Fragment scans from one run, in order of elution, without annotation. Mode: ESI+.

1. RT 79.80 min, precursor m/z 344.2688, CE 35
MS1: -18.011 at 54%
'325.3033': 97
'326.3063': 100

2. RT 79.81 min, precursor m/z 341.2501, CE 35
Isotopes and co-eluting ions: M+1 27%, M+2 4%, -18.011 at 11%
'307.3197': 3
'314.3890': 5
'325.3011': 100

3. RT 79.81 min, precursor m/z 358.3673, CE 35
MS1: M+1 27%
'314.3376': 5
'340.3929': 100
'341.3755': 8

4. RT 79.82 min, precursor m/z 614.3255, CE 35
'310.3751': 13
'375.1814': 15
'379.1268': 32
'395.2361': 20
'506.1297': 27
'540.7531': 23
'546.8011': 14
'571.2754': 14
'577.5706': 13
'586.2632': 20
'591.6628': 26
'595.5598': 74
'596.3687': 100
'608.3064': 27

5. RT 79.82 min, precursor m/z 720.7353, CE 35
'336.6650': 29
'464.5489': 18
'488.9201': 18
'502.5959': 28
'579.0804': 17
'632.3887': 44
'633.4944': 23
'660.9442': 18
'662.8745': 25
'673.8083': 19
'675.7194': 21
'684.4432': 38
'701.9647': 44
'702.7336': 100

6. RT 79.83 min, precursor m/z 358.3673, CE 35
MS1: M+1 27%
'106.0311': 7
'251.2688': 5
'296.3518': 6
'314.3903': 12
'323.3190': 5
'341.3325': 100

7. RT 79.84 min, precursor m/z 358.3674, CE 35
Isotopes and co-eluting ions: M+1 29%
'106.0118': 4
'314.3639': 6
'340.3934': 100

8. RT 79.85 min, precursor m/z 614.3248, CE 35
'387.4754': 17
'395.6925': 16
'443.4996': 19
'508.6631': 14
'551.4070': 16
'553.4041': 27
'567.7725': 38
'568.5426': 15
'578.4504': 21
'581.8760': 26
'595.4973': 100
'596.4576': 62
'597.2253': 39
'604.9536': 26

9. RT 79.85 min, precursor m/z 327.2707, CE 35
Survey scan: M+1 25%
'129.0182': 4
'142.8701': 3
'213.2050': 4
'214.1747': 5
'228.2021': 5
'249.1754': 5
'250.2341': 6
'282.2644': 5
'300.3521': 5
'309.3806': 33
'310.3042': 100

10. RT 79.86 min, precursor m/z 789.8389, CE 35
'255.0455': 11
'315.1798': 12
'507.5883': 21
'656.1188': 29
'699.1311': 24
'714.9600': 12
'719.0582': 20
'727.5938': 20
'745.8505': 24
'758.3930': 16
'767.4606': 43
'771.1369': 100
'771.9092': 49
'772.5886': 18

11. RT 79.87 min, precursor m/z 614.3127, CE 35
'370.2064': 21
'377.2631': 16
'439.1973': 14
'537.2139': 18
'567.8976': 28
'569.4928': 17
'572.8908': 18
'575.2304': 17
'577.3844': 21
'595.3874': 49
'596.3528': 100
'597.1744': 60
'600.1100': 31
'605.4128': 29

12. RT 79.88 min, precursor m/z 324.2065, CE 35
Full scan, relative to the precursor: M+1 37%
'212.0672': 4
'268.1693': 100

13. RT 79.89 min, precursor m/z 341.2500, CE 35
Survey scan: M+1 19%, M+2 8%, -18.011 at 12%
'121.1120': 5
'135.0163': 5
'148.9950': 3
'161.0298': 3
'231.1964': 4
'247.2497': 6
'323.3056': 100
'324.3092': 72

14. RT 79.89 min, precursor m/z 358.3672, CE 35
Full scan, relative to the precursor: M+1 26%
'102.0326': 4
'106.0584': 12
'251.2711': 4
'341.3384': 100

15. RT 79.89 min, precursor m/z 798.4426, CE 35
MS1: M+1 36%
'230.9282': 18
'275.1334': 18
'313.1854': 28
'401.3782': 73
'445.1959': 29
'472.7816': 16
'489.4040': 47
'533.1911': 41
'758.7104': 18
'761.8989': 22
'776.6035': 32
'779.8574': 45
'780.5670': 21
'781.2914': 100

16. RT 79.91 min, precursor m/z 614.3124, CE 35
'287.1384': 17
'413.4626': 15
'432.0253': 12
'504.8047': 12
'509.2877': 12
'515.4539': 16
'567.3913': 20
'568.2869': 14
'569.4875': 23
'575.3649': 15
'581.4219': 23
'595.4534': 88
'596.3474': 100
'597.1351': 12

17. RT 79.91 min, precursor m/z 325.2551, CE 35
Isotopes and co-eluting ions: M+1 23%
'94.9998': 6
'109.0712': 7
'151.0917': 6
'157.1317': 5
'169.0797': 6
'171.1479': 6
'183.0747': 7
'211.1735': 6
'213.0900': 6
'247.2315': 29
'268.2992': 46
'269.1934': 100
'279.1991': 5
'307.2180': 78

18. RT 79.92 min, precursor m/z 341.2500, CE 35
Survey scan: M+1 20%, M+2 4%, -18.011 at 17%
'108.9726': 3
'121.0009': 5
'135.0175': 5
'147.0075': 4
'149.0237': 4
'161.0413': 4
'247.2485': 5
'305.3495': 3
'323.2878': 100
'324.3169': 74

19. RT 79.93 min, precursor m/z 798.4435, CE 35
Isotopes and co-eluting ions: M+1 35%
'357.1479': 46
'401.2580': 25
'445.2429': 81
'489.3499': 52
'533.1278': 41
'626.8417': 21
'694.1957': 25
'710.3875': 23
'734.2033': 25
'752.4122': 50
'757.8613': 40
'780.1468': 100
'781.0364': 90
'789.8063': 25

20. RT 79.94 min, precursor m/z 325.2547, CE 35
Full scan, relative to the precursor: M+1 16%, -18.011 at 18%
'94.9387': 4
'109.0649': 7
'135.1678': 4
'143.0260': 5
'156.9601': 7
'169.1431': 7
'171.0181': 7
'183.0478': 5
'185.0291': 4
'197.1797': 5
'247.2533': 24
'268.1765': 45
'269.2523': 100
'307.2474': 63

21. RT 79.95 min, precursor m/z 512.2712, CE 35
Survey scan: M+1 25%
'209.2585': 19
'327.7189': 56
'329.8521': 56
'379.3465': 14
'385.2846': 16
'436.8405': 14
'443.9665': 22
'465.8873': 30
'489.8148': 42
'493.2931': 50
'494.2303': 100
'495.3946': 59
'496.9977': 16
'503.3203': 14

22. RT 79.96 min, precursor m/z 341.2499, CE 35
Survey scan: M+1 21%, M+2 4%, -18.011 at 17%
'109.0809': 4
'121.0268': 4
'135.1042': 4
'149.0813': 3
'161.1061': 4
'323.3283': 100
'324.2837': 80

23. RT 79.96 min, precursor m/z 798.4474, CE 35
'274.2781': 25
'401.1885': 35
'445.3750': 45
'473.1613': 25
'489.2993': 98
'533.2484': 80
'543.6282': 23
'577.2621': 45
'707.5641': 44
'732.3598': 24
'751.7250': 49
'757.7540': 49
'766.0905': 25
'781.2125': 100

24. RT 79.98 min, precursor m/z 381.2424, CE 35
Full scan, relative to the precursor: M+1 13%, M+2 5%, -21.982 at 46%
'170.9515': 4
'363.2470': 100

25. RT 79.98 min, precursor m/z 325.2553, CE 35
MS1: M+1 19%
'95.0565': 6
'123.1216': 5
'135.1221': 5
'143.0045': 5
'168.9678': 6
'170.9162': 6
'197.1721': 7
'211.1476': 5
'225.2275': 5
'247.2643': 24
'268.1245': 40
'269.1936': 100
'289.3065': 5
'307.2949': 60

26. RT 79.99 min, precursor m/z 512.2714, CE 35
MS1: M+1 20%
'311.2748': 29
'344.0590': 30
'389.4085': 40
'398.4890': 38
'429.3065': 25
'438.9643': 52
'452.2296': 23
'465.8010': 28
'467.4267': 21
'489.7448': 31
'493.5228': 37
'494.4494': 100
'495.3659': 40
'502.7850': 41

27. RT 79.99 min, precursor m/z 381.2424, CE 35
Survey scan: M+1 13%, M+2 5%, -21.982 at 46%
'295.3601': 4
'325.1440': 4
'337.2613': 3
'341.7227': 5
'359.6920': 4
'364.3289': 18
'365.2797': 100

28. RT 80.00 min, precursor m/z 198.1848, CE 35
'69.0572': 43
'79.0014': 25
'80.9328': 52
'82.9554': 100
'93.0408': 33
'95.0534': 45
'96.9712': 100
'100.0385': 32
'106.9226': 57
'111.1288': 34
'114.0835': 33
'121.0555': 60
'128.1419': 27
'180.0535': 24

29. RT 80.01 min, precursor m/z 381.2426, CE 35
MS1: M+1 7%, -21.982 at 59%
'363.3276': 100

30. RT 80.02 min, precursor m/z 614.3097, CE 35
'356.2737': 15
'379.9640': 13
'462.9557': 11
'487.4428': 11
'507.2877': 15
'514.9098': 12
'520.9088': 34
'567.5425': 14
'568.5300': 27
'571.6762': 19
'590.7680': 23
'595.3035': 61
'596.4035': 100
'597.4089': 48

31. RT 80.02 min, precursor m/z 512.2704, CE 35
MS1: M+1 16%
'228.2262': 17
'270.2241': 12
'296.0997': 9
'297.9470': 10
'363.2734': 9
'419.2972': 10
'451.4009': 38
'453.2636': 10
'466.6812': 10
'484.5240': 15
'485.2211': 12
'494.4307': 100
'495.4799': 40
'503.2800': 57

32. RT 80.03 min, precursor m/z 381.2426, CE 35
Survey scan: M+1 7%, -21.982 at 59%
'325.3376': 4
'337.1862': 4
'341.8419': 9
'365.3047': 100

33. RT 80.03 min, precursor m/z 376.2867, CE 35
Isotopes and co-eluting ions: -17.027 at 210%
'189.8628': 12
'223.0023': 18
'301.3101': 16
'326.3298': 24
'332.2969': 21
'340.3017': 17
'341.3138': 29
'347.3993': 28
'348.7917': 16
'353.6875': 16
'358.2587': 100
'359.1856': 85
'365.0796': 19
'366.8884': 29

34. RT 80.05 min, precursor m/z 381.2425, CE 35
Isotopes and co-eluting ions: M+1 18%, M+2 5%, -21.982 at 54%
'171.1108': 3
'363.2809': 100

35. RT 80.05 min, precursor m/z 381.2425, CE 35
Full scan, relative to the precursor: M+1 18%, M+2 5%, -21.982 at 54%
'341.9262': 7
'364.3146': 21
'365.3053': 100

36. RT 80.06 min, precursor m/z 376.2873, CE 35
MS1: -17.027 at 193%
'133.0590': 15
'233.0021': 13
'272.1304': 22
'318.3001': 16
'331.2643': 16
'335.0221': 24
'339.6879': 15
'341.3710': 30
'346.3750': 26
'352.7502': 16
'357.4205': 96
'358.3841': 100
'359.2114': 72
'366.9454': 40

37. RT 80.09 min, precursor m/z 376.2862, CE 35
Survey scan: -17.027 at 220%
'151.0280': 19
'222.8855': 25
'301.3217': 13
'315.3827': 16
'317.3170': 17
'330.2040': 15
'331.4048': 30
'332.7474': 21
'334.7444': 27
'341.3024': 87
'347.2604': 14
'358.3197': 100
'359.1317': 40
'367.0939': 30

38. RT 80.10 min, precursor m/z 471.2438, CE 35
'176.9738': 14
'194.9203': 4
'218.0342': 61
'247.7858': 7
'325.1999': 4
'384.3042': 6
'426.6972': 4
'429.4773': 18
'430.1982': 100
'435.1440': 4
'446.9650': 7
'447.6545': 34
'452.3062': 5
'453.3585': 27

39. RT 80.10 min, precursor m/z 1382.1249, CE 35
'777.5760': 26
'821.9254': 27
'913.9224': 33
'1112.9216': 16
'1128.0724': 75
'1268.4897': 15
'1339.2449': 100

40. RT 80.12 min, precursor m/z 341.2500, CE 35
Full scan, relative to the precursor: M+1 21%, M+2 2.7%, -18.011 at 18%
'121.1004': 3
'135.0513': 3
'247.2913': 5
'323.2634': 100

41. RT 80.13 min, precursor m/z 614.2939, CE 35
'331.3279': 19
'506.8856': 27
'533.1558': 38
'541.9095': 27
'546.3246': 21
'553.5068': 22
'557.1302': 19
'565.3745': 21
'567.6857': 18
'572.9050': 20
'578.5714': 37
'595.5521': 66
'596.5240': 100
'597.4132': 20

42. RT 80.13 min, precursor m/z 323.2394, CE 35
'105.0757': 14
'121.0616': 16
'135.1386': 14
'149.1051': 13
'163.0708': 14
'169.1168': 9
'182.9927': 21
'227.2139': 11
'245.2604': 19
'247.2608': 26
'287.3249': 16
'295.1925': 14
'305.2807': 100
'314.1613': 10

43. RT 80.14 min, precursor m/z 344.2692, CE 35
'315.3071': 4
'325.3339': 85
'326.3412': 100

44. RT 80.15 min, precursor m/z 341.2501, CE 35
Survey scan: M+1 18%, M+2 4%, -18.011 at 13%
'121.0340': 3
'134.9974': 4
'247.3091': 5
'323.2707': 100

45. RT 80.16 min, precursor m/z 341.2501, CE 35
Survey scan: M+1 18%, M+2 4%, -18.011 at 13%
'307.2026': 5
'325.3413': 100

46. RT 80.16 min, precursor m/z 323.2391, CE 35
'121.1146': 14
'135.1479': 19
'147.0517': 11
'149.1700': 22
'163.1343': 11
'169.1473': 16
'171.0906': 11
'183.1569': 19
'197.0717': 14
'245.2906': 43
'253.1529': 13
'277.1830': 16
'287.2806': 16
'305.2251': 100

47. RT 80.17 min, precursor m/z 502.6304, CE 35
'193.1347': 24
'239.8859': 21
'327.1351': 33
'355.3842': 25
'409.4197': 25
'439.2375': 50
'444.3521': 29
'456.3697': 36
'459.4146': 50
'466.5085': 73
'480.2319': 21
'484.3881': 100
'485.2773': 94
'493.6528': 41

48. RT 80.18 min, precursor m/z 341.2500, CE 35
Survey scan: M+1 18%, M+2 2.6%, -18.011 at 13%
'121.0598': 3
'135.0797': 5
'247.3126': 7
'323.2862': 100

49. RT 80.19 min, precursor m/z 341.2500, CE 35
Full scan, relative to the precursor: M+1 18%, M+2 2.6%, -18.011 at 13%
'307.2419': 3
'324.3156': 14
'325.3195': 100

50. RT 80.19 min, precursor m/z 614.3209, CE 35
'307.3749': 15
'311.3300': 14
'371.3242': 16
'373.6895': 18
'411.4548': 13
'506.6942': 24
'526.3752': 17
'569.8876': 20
'578.3625': 21
'581.8663': 26
'595.4701': 70
'596.3072': 100
'597.2526': 37
'606.1896': 31

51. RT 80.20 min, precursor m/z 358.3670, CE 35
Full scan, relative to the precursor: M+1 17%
'106.0800': 4
'340.3812': 100
'341.3029': 9

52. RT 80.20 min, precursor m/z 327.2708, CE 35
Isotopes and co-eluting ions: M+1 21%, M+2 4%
'129.0084': 3
'213.2443': 4
'214.2094': 4
'227.1492': 3
'228.1294': 5
'249.3044': 5
'250.2864': 4
'292.3307': 4
'299.3578': 5
'309.2558': 35
'310.2989': 100

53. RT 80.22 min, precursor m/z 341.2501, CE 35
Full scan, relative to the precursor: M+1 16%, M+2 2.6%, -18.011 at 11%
'325.3091': 100

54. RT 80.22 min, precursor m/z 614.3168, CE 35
'322.3774': 20
'331.2818': 23
'351.1923': 18
'516.6947': 21
'549.0699': 42
'553.0151': 20
'555.3234': 41
'566.7884': 19
'568.3184': 19
'569.5516': 39
'595.5550': 96
'596.4750': 100
'597.4511': 22
'605.1935': 29

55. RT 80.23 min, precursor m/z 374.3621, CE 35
'122.1365': 6
'312.3466': 8
'326.3719': 100
'356.4189': 51

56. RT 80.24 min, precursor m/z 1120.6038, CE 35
'469.1859': 28
'715.4282': 53
'788.5774': 31
'856.0043': 18
'860.0055': 25
'878.0215': 20
'948.6487': 16
'1016.0845': 14
'1074.3884': 16
'1077.9910': 42
'1102.3069': 100
'1109.6136': 25
'1111.5156': 43
'1115.6394': 36

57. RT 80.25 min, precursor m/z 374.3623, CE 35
'118.1544': 4
'122.0989': 4
'356.3887': 100
'365.0418': 4

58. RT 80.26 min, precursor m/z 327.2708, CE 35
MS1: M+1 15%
'129.0164': 5
'143.0476': 4
'213.1419': 4
'214.0934': 7
'227.0710': 6
'228.1031': 5
'249.3069': 6
'268.2894': 3
'282.1837': 4
'292.2928': 5
'299.3369': 6
'300.2769': 3
'309.2773': 36
'310.2527': 100

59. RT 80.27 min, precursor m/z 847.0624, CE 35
'415.0109': 16
'611.2841': 17
'689.6933': 18
'698.8613': 19
'740.4188': 19
'741.1445': 16
'775.7576': 27
'809.7151': 18
'810.7053': 37
'820.8863': 17
'828.6210': 100
'829.6646': 44
'834.0687': 30
'836.7953': 16

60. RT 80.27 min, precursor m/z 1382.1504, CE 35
'781.9357': 83
'835.7640': 56
'895.9568': 100
'1089.1392': 20
'1204.8420': 39
'1265.2435': 39
'1318.2004': 24
'1335.7721': 71
'1346.0642': 33
'1363.2196': 92

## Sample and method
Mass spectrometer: LTQ-FT (Thermo Fisher Scientific)
Sample: blank or medium control
Project: LC-MS analysis of parsley
